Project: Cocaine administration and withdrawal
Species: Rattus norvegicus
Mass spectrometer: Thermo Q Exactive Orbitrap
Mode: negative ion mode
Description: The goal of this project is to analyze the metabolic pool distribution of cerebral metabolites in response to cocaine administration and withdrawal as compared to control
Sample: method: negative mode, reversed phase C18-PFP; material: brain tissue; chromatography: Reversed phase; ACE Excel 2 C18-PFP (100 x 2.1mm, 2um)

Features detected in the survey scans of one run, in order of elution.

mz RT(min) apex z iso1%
945.9 5.11 8.3e3 - -
219.2 5.11 7.3e3 - -
990.7 5.12 3.3e4 - -
962.0 5.12 3.3e4 - -
900.3 5.12 2.7e4 - -
301.0 5.12 2.4e4 1 34
349.3 5.12 1.4e4 - -
611.3 5.12 1.3e4 - -
432.3 5.12 1.3e4 - -
996.3 5.12 1.1e4 1 82
341.1 5.12 9.3e3 - -
739.2 5.12 8.4e3 - -
776.6 5.12 7.6e3 - -
992.1 5.12 7.0e3 - -
842.2 5.12 6.9e3 - -
897.1 5.12 3.0e4 - -
705.3 5.12 2.3e4 - -
953.3 5.12 2.0e4 - -
444.2 5.12 1.7e4 - -
337.3 5.12 1.3e4 - -
889.0 5.12 1.3e4 - -
725.3 5.12 1.1e4 - -
361.3 5.12 9.9e3 - -
704.3 5.12 9.8e3 - -
731.1 5.12 8.6e3 - -
520.3 5.12 7.2e3 - -
288.2 5.13 1.4e4 - -
975.4 5.13 1.1e4 - -
362.3 5.13 1.1e4 - -
892.4 5.13 1.0e4 - -
233.2 5.13 9.7e3 - -
400.3 5.13 9.5e3 - -
924.4 5.13 7.6e3 - -
509.2 5.13 6.7e3 - -
588.3 5.13 6.7e3 - -
498.4 5.14 3.9e4 1 43
290.3 5.14 3.6e4 - -
612.4 5.14 2.2e4 1 33
740.4 5.14 2.2e4 1 68
941.3 5.14 2.0e4 - -
701.1 5.14 1.6e4 1 28
253.2 5.14 1.6e4 - -
951.3 5.14 1.2e4 - -
628.4 5.14 1.2e4 - -
354.3 5.14 1.2e4 - -
251.2 5.14 1.1e4 - -
229.1 5.14 9.3e3 - -
715.2 5.14 7.8e3 - -
679.2 5.14 3.4e4 1 52
449.3 5.14 2.8e4 - -
493.2 5.14 1.4e4 - -
755.0 5.14 1.1e4 - -
408.4 5.14 1.1e4 - -
304.4 5.14 1.0e4 - -
355.3 5.14 9.6e3 - -
563.2 5.14 9.1e3 - -
477.2 5.14 8.7e3 - -
457.3 5.15 3.6e4 1 40
496.3 5.15 2.5e4 - -
564.3 5.15 1.9e4 1 54
814.6 5.15 1.3e4 - -
285.3 5.15 1.1e4 - -
784.6 5.15 1.0e4 - -
446.4 5.15 9.4e3 - -
949.5 5.15 9.2e3 - -
507.4 5.15 7.6e3 - -
466.3 5.15 7.1e3 - -
585.3 5.15 7.0e3 1 61
267.3 5.16 3.6e4 1 20
475.1 5.16 3.0e4 - -
402.1 5.16 3.0e4 - -
495.1 5.16 2.2e4 - -
381.3 5.16 2.2e4 - -
235.3 5.16 1.9e4 - -
157.2 5.16 1.2e4 - -
899.8 5.16 1.2e4 - -
812.7 5.16 1.2e4 - -
487.5 5.16 1.2e4 - -
847.0 5.16 1.1e4 - -
777.5 5.16 1.0e4 - -
580.5 5.16 9.2e3 - -
121.0 5.16 8.8e3 - -
484.3 5.16 8.5e3 - -
607.9 5.16 8.0e3 - -
236.3 5.16 7.4e3 - -
95.0 5.16 7.2e3 - -
483.3 5.16 7.0e3 - -
322.3 5.16 6.7e3 - -
398.2 5.16 3.1e4 - -
497.1 5.16 3.0e4 - -
385.3 5.16 2.9e4 - -
470.6 5.16 2.3e4 1 44
512.6 5.16 2.1e4 - -
750.6 5.16 1.9e4 1 50
817.0 5.16 1.8e4 - -
493.9 5.16 1.7e4 - -
475.3 5.16 1.6e4 - -
821.3 5.16 1.6e4 - -
962.8 5.16 1.5e4 - -
310.7 5.16 1.4e4 - -
749.6 5.16 1.4e4 - -
453.3 5.16 1.4e4 - -
539.2 5.16 1.3e4 - -
421.2 5.16 1.3e4 - -
788.1 5.16 1.3e4 - -
486.1 5.16 1.3e4 - -
844.3 5.16 1.2e4 - -
597.6 5.16 1.1e4 - -
423.4 5.16 1.0e4 - -
401.0 5.16 1.0e4 - -
756.1 5.16 9.4e3 - -
542.2 5.16 9.4e3 - -
361.1 5.16 8.7e3 - -
520.6 5.16 8.6e3 - -
145.0 5.16 8.4e3 - -
450.3 5.16 7.9e3 - -
911.9 5.16 7.8e3 - -
503.3 5.16 7.0e3 - -
203.2 5.17 3.0e4 - -
399.2 5.17 2.0e4 - -
854.3 5.17 1.6e4 - -
991.1 5.17 1.6e4 - -
726.4 5.17 1.6e4 - -
367.3 5.17 1.3e4 - -
898.6 5.17 1.2e4 - -
815.6 5.17 1.1e4 - -
616.3 5.17 8.9e3 - -
766.5 5.18 2.7e4 - -
857.6 5.18 2.6e4 - -
960.3 5.18 1.3e4 - -
768.5 5.18 9.7e3 - -
802.3 5.18 8.8e3 - -
811.5 5.18 8.5e3 - -
863.9 5.18 7.5e3 - -
632.2 5.18 3.4e4 1 52
263.2 5.18 3.2e4 1 28
936.5 5.18 3.1e4 - -
439.3 5.18 1.6e4 - -
417.2 5.18 1.4e4 - -
727.2 5.18 1.4e4 - -
384.3 5.18 1.0e4 - -
606.3 5.18 9.6e3 - -
950.2 5.18 8.8e3 - -
646.0 5.19 2.2e4 - -
649.3 5.19 1.7e4 1 49
291.2 5.19 1.5e4 - -
427.4 5.19 1.4e4 - -
828.1 5.19 1.3e4 - -
654.3 5.19 1.3e4 - -
590.4 5.19 1.3e4 - -
416.2 5.19 9.7e3 - -
671.4 5.19 9.0e3 - -
770.7 5.19 8.6e3 - -
443.4 5.19 8.1e3 - -
933.0 5.20 2.1e4 - -
370.2 5.20 1.7e4 - -
267.2 5.20 1.1e4 - -
848.3 5.20 1.0e4 - -
386.3 5.20 9.3e3 - -
882.5 5.20 8.3e3 - -
433.3 5.20 8.3e3 - -
630.3 5.20 7.3e3 - -
387.0 5.20 2.1e4 - -
395.4 5.20 1.2e4 - -
818.1 5.20 1.2e4 - -
806.3 5.20 1.1e4 - -
778.3 5.20 9.7e3 - -
455.4 5.20 8.9e3 - -
167.0 5.20 8.8e3 - -
411.2 5.20 8.6e3 - -
410.3 5.20 7.8e3 - -
277.2 5.21 2.6e4 - -
835.1 5.21 1.0e4 - -
541.4 5.21 9.9e3 - -
810.4 5.21 9.7e3 - -
195.1 5.21 6.6e3 - -
461.1 5.22 2.6e4 - -
403.3 5.22 2.5e4 - -
91.0 5.22 2.1e4 - -
356.3 5.22 1.7e4 - -
243.2 5.22 1.6e4 - -
565.0 5.22 1.5e4 - -
631.5 5.22 9.1e3 - -
372.3 5.22 8.6e3 - -
566.3 5.22 8.5e3 - -
861.4 5.22 8.4e3 - -
974.6 5.22 7.0e3 - -
863.0 5.22 7.0e3 - -
733.2 5.22 6.7e3 - -
357.0 5.22 4.2e4 1 27
381.0 5.22 3.4e4 1 29
451.3 5.22 2.4e4 - -
477.2 5.22 1.3e4 - -
895.9 5.22 1.3e4 - -
307.2 5.22 1.2e4 - -
700.3 5.22 1.2e4 - -
666.3 5.22 1.0e4 1 56
607.1 5.22 1.0e4 - -
676.3 5.22 1.0e4 - -
613.0 5.22 1.0e4 - -
734.4 5.22 1.0e4 - -
710.7 5.22 9.2e3 - -
143.1 5.22 9.0e3 - -
334.6 5.22 8.9e3 - -
887.2 5.22 8.7e3 - -
840.6 5.22 8.1e3 1 71
736.5 5.22 7.9e3 - -
353.3 5.22 7.8e3 - -
830.8 5.22 7.5e3 - -
812.6 5.22 7.0e3 - -
789.4 5.22 6.6e3 - -
685.3 5.23 3.0e4 - -
415.0 5.23 2.2e4 - -
238.2 5.23 1.7e4 - -
526.3 5.23 1.6e4 - -
794.2 5.23 1.3e4 - -
832.5 5.23 1.3e4 - -
413.3 5.23 1.3e4 - -
594.8 5.23 1.2e4 - -
875.6 5.23 1.1e4 - -
371.2 5.23 1.1e4 - -
707.1 5.23 1.0e4 - -
680.5 5.23 1.0e4 - -
546.3 5.23 9.2e3 - -
373.4 5.23 9.0e3 - -
796.8 5.23 8.1e3 - -
924.9 5.23 7.7e3 - -
860.9 5.23 6.9e3 - -
877.6 5.23 6.9e3 - -
629.5 5.23 6.7e3 - -
463.4 5.24 3.0e4 1 48
347.4 5.24 2.6e4 - -
516.3 5.24 2.2e4 1 46
476.2 5.24 1.9e4 - -
205.4 5.24 1.9e4 - -
714.6 5.24 1.8e4 - -
584.4 5.24 1.7e4 - -
391.2 5.24 1.7e4 - -
339.3 5.24 1.7e4 - -
930.4 5.24 1.7e4 - -
306.3 5.24 1.6e4 - -
129.1 5.24 1.6e4 - -
867.8 5.24 1.5e4 - -
658.3 5.24 1.5e4 - -
890.2 5.24 1.4e4 - -
632.5 5.24 1.4e4 - -
302.6 5.24 1.3e4 - -
480.4 5.24 1.3e4 - -
472.4 5.24 1.2e4 - -
401.1 5.24 1.2e4 - -
745.6 5.24 1.2e4 - -
450.8 5.24 1.1e4 - -
608.3 5.24 1.1e4 - -
656.5 5.24 1.1e4 - -
577.4 5.24 1.1e4 - -
509.2 5.24 1.1e4 - -
696.6 5.24 9.1e3 - -
506.4 5.24 9.0e3 - -
586.6 5.24 8.9e3 - -
744.4 5.24 8.3e3 - -
855.6 5.24 8.1e3 - -
164.1 5.24 8.1e3 - -
929.3 5.24 7.9e3 - -
434.2 5.24 7.3e3 - -
674.2 5.24 7.0e3 - -
435.4 5.24 3.8e4 1 18
939.4 5.24 3.1e4 - -
321.3 5.24 2.8e4 - -
426.2 5.24 2.7e4 - -
688.7 5.24 1.7e4 - -
184.1 5.24 1.6e4 - -
365.2 5.24 1.6e4 - -
856.4 5.24 1.5e4 - -
614.3 5.24 1.3e4 - -
886.0 5.24 1.2e4 - -
115.1 5.24 1.2e4 - -
548.1 5.24 9.5e3 - -
881.3 5.24 8.9e3 - -
728.4 5.24 8.5e3 - -
597.2 5.24 8.4e3 - -
913.6 5.24 7.6e3 - -
730.3 5.24 7.5e3 1 74
448.3 5.24 7.4e3 - -
488.1 5.24 7.3e3 - -
739.4 5.24 7.1e3 1 60
800.4 5.25 2.6e4 - -
271.3 5.25 2.3e4 - -
910.0 5.25 2.2e4 - -
317.2 5.25 1.5e4 - -
651.4 5.25 1.4e4 - -
334.3 5.25 1.4e4 - -
869.1 5.25 1.3e4 - -
968.6 5.25 1.1e4 - -
664.8 5.25 1.0e4 - -
599.4 5.25 1.0e4 - -
899.0 5.25 1.0e4 - -
583.2 5.25 9.0e3 - -
851.2 5.25 8.1e3 - -
656.1 5.26 1.6e4 - -
567.4 5.26 1.4e4 - -
470.3 5.26 1.4e4 - -
646.6 5.26 1.1e4 - -
847.2 5.26 9.1e3 - -
242.4 5.26 8.6e3 - -
944.7 5.26 7.6e3 - -
525.1 5.26 7.4e3 - -
513.2 5.26 6.9e3 - -
631.6 5.26 6.8e3 - -
863.5 5.26 1.8e4 - -
230.2 5.26 1.8e4 - -
550.4 5.26 1.5e4 - -
565.4 5.26 1.4e4 - -
874.1 5.26 1.4e4 - -
873.2 5.26 1.4e4 - -
341.3 5.26 1.3e4 - -
791.6 5.26 1.3e4 - -
831.3 5.26 1.2e4 - -
774.5 5.26 1.1e4 - -
915.8 5.26 1.1e4 - -
384.2 5.26 1.1e4 - -
360.3 5.26 1.1e4 - -
393.3 5.26 9.9e3 - -
838.4 5.26 9.7e3 - -
521.6 5.26 9.6e3 - -
858.6 5.26 9.5e3 1 87
820.4 5.26 9.3e3 - -
993.1 5.26 9.0e3 - -
834.7 5.26 8.5e3 - -
878.4 5.26 7.4e3 - -
379.3 5.26 6.8e3 - -
404.3 5.26 6.8e3 - -
372.9 5.27 2.1e4 - -
298.3 5.27 2.0e4 - -
383.1 5.27 1.9e4 - -
634.3 5.27 1.8e4 1 64
309.3 5.27 1.5e4 - -
952.8 5.27 1.3e4 - -
369.3 5.27 1.3e4 - -
429.3 5.27 1.2e4 - -
969.6 5.27 1.1e4 - -
912.5 5.27 1.1e4 - -
538.6 5.27 1.1e4 - -
822.1 5.27 9.6e3 - -
823.6 5.27 9.4e3 - -
994.6 5.27 8.7e3 - -
431.2 5.27 8.6e3 - -
974.4 5.27 8.3e3 - -
316.1 5.27 7.1e3 - -
645.4 5.27 3.4e4 - -
804.1 5.27 2.3e4 - -
396.4 5.27 1.7e4 - -
315.2 5.27 1.6e4 - -
979.3 5.27 1.5e4 - -
672.4 5.27 1.5e4 - -
564.3 5.27 1.4e4 - -
882.5 5.27 9.3e3 - -
433.4 5.27 8.6e3 - -
815.3 5.27 8.6e3 - -
361.2 5.27 6.8e3 - -
287.2 5.28 3.6e4 - -
682.5 5.28 3.1e4 - -
805.4 5.28 2.7e4 - -
951.3 5.28 2.1e4 - -
904.3 5.28 1.4e4 - -
877.0 5.28 1.2e4 - -
654.4 5.28 1.1e4 - -
647.5 5.28 1.1e4 - -
473.7 5.28 8.4e3 - -
467.0 5.28 7.0e3 - -
928.5 5.29 3.3e4 - -
478.8 5.29 2.5e4 - -
502.8 5.29 2.2e4 - -
846.2 5.29 2.2e4 - -
674.9 5.29 1.5e4 - -
833.8 5.29 1.4e4 - -
670.2 5.29 1.3e4 - -
423.4 5.29 1.1e4 - -
444.3 5.29 1.0e4 - -
854.3 5.29 1.0e4 - -
816.3 5.29 8.3e3 - -
905.8 5.29 1.9e4 - -
425.4 5.29 1.7e4 - -
355.2 5.29 1.7e4 - -
898.3 5.29 1.5e4 - -
722.9 5.29 1.4e4 - -
505.1 5.29 1.3e4 - -
849.3 5.29 1.2e4 - -
810.8 5.29 1.2e4 - -
681.1 5.29 1.2e4 - -
819.1 5.29 1.1e4 - -
841.8 5.29 9.3e3 - -
910.9 5.29 9.1e3 - -
710.8 5.29 8.2e3 - -
512.5 5.29 7.4e3 - -
615.1 5.30 3.8e4 - -
470.1 5.30 3.5e4 - -
450.4 5.30 2.4e4 - -
658.6 5.30 2.3e4 - -
683.7 5.30 1.9e4 - -
884.3 5.30 1.4e4 - -
